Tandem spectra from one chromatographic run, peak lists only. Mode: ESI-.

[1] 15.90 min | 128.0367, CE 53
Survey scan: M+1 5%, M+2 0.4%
strong (>30%): 128.0368
weak (<5%): 51.4978 74.8556 89.7863 90.7184 91.9927

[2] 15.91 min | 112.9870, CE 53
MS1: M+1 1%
strong (>30%): 68.9958

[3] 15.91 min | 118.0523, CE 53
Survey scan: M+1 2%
strong (>30%): 72.0094 74.0249
medium (5-30%): 74.0332 91.9926 118.0527

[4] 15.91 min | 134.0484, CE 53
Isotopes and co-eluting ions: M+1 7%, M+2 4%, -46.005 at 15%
strong (>30%): 107.0378 134.0486
medium (5-30%): 57.0611 76.0536 92.0262 116.0085

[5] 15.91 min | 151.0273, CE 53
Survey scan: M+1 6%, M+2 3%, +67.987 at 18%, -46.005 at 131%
strong (>30%): 108.0218 151.0275
medium (5-30%): 65.9986 71.0142

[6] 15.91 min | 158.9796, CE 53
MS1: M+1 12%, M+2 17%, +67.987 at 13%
strong (>30%): 78.0432 102.9901 112.9471 130.9852

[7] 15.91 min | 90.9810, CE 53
strong (>30%): 74.3920 89.0309

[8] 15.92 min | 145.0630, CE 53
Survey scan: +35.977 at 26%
strong (>30%): 51.9299 55.9536 56.1589 63.8087 75.6977 99.1062

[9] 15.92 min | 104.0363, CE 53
strong (>30%): 61.5380 64.3501 66.6554 71.4893 72.0094 74.0250 81.3125 81.4377 104.0362

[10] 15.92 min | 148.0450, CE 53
strong (>30%): 60.0213 91.0892 91.9909 135.8210

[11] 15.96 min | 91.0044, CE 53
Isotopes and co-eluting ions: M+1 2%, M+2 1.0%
strong (>30%): 70.2270 71.4826

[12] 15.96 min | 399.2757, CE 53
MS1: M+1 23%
strong (>30%): 50.9366 91.9886 214.1853 370.2256

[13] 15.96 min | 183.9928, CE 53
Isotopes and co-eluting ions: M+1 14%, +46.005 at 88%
strong (>30%): 68.9959 69.9993
medium (5-30%): 58.9458 81.0232 91.9915 113.9904 149.1143 175.8832

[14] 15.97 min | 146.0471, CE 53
strong (>30%): 61.9884 66.2536 83.0341 91.9910 92.6850 94.4163 130.4095 140.3293 143.6995

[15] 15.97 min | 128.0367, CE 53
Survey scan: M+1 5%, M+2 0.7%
strong (>30%): 84.9437 91.9921
medium (5-30%): 54.9221 56.9981 94.8984

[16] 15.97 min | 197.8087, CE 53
strong (>30%): 61.9883 62.5180 73.8564 81.6782 88.5317 131.2641 162.8403

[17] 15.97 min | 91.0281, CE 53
strong (>30%): 67.1957 83.3425 86.1960

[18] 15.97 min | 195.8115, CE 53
strong (>30%): 51.0495 55.9293 91.9902 160.8445

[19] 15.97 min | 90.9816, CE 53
strong (>30%): 55.8369 59.8605 82.1459 86.6209 86.9059

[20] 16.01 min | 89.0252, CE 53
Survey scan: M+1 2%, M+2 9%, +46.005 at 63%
strong (>30%): 89.0251
weak (<5%): 51.7529 71.0139

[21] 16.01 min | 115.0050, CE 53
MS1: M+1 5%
strong (>30%): 62.8132 71.0140 86.5115 86.6997

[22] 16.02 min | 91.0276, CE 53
strong (>30%): 53.5443 55.2175 69.7503 85.4754

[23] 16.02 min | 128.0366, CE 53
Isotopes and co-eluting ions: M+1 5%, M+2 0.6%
strong (>30%): 61.9884
medium (5-30%): 55.5577 55.8428 56.0842 80.5276 88.0412 100.5778

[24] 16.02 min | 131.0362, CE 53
strong (>30%): 64.5082 66.1623 77.7191 85.0309 91.9916 123.4624

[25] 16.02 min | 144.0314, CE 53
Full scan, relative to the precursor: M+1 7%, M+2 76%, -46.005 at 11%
strong (>30%): 56.2235 56.4810 60.3052 63.5151 84.8702 89.7514 97.2139

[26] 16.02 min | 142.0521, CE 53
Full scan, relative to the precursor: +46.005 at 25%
strong (>30%): 62.2233 63.8157 75.4838

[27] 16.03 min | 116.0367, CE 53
strong (>30%): 74.0252 79.7881 87.1839 97.8060 108.2975

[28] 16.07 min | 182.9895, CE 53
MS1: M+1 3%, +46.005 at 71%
strong (>30%): 68.9959
medium (5-30%): 112.9871

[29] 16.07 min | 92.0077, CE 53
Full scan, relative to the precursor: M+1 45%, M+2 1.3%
strong (>30%): 61.5788 62.1406 66.0195

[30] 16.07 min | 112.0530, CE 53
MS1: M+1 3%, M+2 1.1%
strong (>30%): 112.0531
weak (<5%): 58.9877 85.9651 103.0818

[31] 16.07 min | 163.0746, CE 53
strong (>30%): 72.0345 100.0578 163.0749
medium (5-30%): 71.0455 75.0131 86.0460 87.0539 91.9935 118.0814 122.8959 124.8995 139.1788 145.0512 145.0633

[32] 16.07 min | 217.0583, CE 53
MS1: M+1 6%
strong (>30%): 61.9883

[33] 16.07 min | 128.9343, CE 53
strong (>30%): 84.9437 91.9895
medium (5-30%): 92.1153

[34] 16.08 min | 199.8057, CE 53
strong (>30%): 51.3501 53.4221 57.7396 60.5843 74.8287 82.5463 91.9929 121.4863 134.3745

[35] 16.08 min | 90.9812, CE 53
strong (>30%): 58.2686 70.7543 72.9524

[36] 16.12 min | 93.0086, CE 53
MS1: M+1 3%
strong (>30%): 60.0197 88.8786 93.0109

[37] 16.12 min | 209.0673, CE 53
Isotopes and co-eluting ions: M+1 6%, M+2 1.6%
strong (>30%): 53.5554 60.2645 80.6869 85.9034 91.9915 100.9699 182.4491 182.6550 186.6469

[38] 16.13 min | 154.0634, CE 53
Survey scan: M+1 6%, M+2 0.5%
strong (>30%): 94.0500 138.0409
medium (5-30%): 55.0190 93.0470

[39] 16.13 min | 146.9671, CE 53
strong (>30%): 61.9884
medium (5-30%): 91.9895

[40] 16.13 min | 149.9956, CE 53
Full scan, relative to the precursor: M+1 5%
strong (>30%): 53.7159 68.7037 91.9895 111.8928 133.4952

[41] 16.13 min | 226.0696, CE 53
strong (>30%): 61.9883
weak (<5%): 91.9894 217.1476

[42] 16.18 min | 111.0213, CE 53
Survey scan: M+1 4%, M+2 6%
strong (>30%): 111.0214
medium (5-30%): 59.7447 70.1078 71.5002 73.9432 78.9595
weak (<5%): 61.2109 61.3789

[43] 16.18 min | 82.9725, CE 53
strong (>30%): 50.4691 59.7835

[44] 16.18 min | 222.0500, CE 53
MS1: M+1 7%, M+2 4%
strong (>30%): 67.0302 91.9921 93.0466 154.0637
medium (5-30%): 81.0463 81.1166 95.8732

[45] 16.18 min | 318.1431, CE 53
strong (>30%): 74.9585 93.0466 100.0579 131.1727 154.0630 214.7554
medium (5-30%): 53.0313

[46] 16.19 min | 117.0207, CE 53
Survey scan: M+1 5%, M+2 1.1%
strong (>30%): 72.0093 74.0249
medium (5-30%): 62.0382 74.0333

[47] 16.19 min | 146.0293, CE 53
strong (>30%): 51.5936 56.8531 62.5359 64.5621 74.0250 83.4323 91.9912 104.2021 108.2067 126.5717

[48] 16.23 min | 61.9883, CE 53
strong (>30%): 61.9884

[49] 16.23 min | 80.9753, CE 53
strong (>30%): 64.5597 70.1390

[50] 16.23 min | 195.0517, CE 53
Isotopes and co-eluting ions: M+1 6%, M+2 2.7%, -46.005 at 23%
strong (>30%): 59.0137 71.0142 75.0091 91.9896 125.0910 195.0501

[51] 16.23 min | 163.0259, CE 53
strong (>30%): 100.0577 145.0512
medium (5-30%): 61.9885 71.0457 72.0346 75.0134 86.0464 87.0543 91.9893 102.0121 110.0681 116.0659 118.0819
weak (<5%): 50.0658

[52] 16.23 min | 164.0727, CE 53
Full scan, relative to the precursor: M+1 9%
strong (>30%): 51.6031 54.0086 61.6283 68.4021 75.5656 118.0528 134.6633

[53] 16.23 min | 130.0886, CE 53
strong (>30%): 61.9883
medium (5-30%): 63.9202 88.0415 119.0027 130.0886

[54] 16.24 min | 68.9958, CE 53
strong (>30%): 69.0096

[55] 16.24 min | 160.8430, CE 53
strong (>30%): 160.8439
medium (5-30%): 91.0414 91.9884 124.8705 148.9061

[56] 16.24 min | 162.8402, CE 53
strong (>30%): 72.0346 100.0577 145.0513
medium (5-30%): 61.9884 62.9110 71.0453 75.0131 79.0389 86.0457 87.0540 91.9891 118.0819 141.9359 162.8407

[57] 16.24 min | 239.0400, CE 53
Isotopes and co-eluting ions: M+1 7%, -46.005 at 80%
strong (>30%): 61.9884 85.9981 93.0467 154.0641
medium (5-30%): 77.9725

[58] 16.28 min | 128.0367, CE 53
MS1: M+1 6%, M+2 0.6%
strong (>30%): 128.0368
weak (<5%): 53.0388 57.0276 57.0385 82.0302 87.1055

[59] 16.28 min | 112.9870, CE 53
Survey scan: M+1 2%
strong (>30%): 68.9958

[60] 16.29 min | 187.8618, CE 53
strong (>30%): 61.9884 141.8696 159.8803
medium (5-30%): 91.9916 187.8621

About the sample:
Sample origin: Mus musculus
Acquired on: Thermo Q Exactive Orbitrap
Material: duodenum intestinal content
Treatment: vehicle (saline)
Time: 4 h after injection
Sample: sample source: Intestinal content; treatment group: Vehicle
Project: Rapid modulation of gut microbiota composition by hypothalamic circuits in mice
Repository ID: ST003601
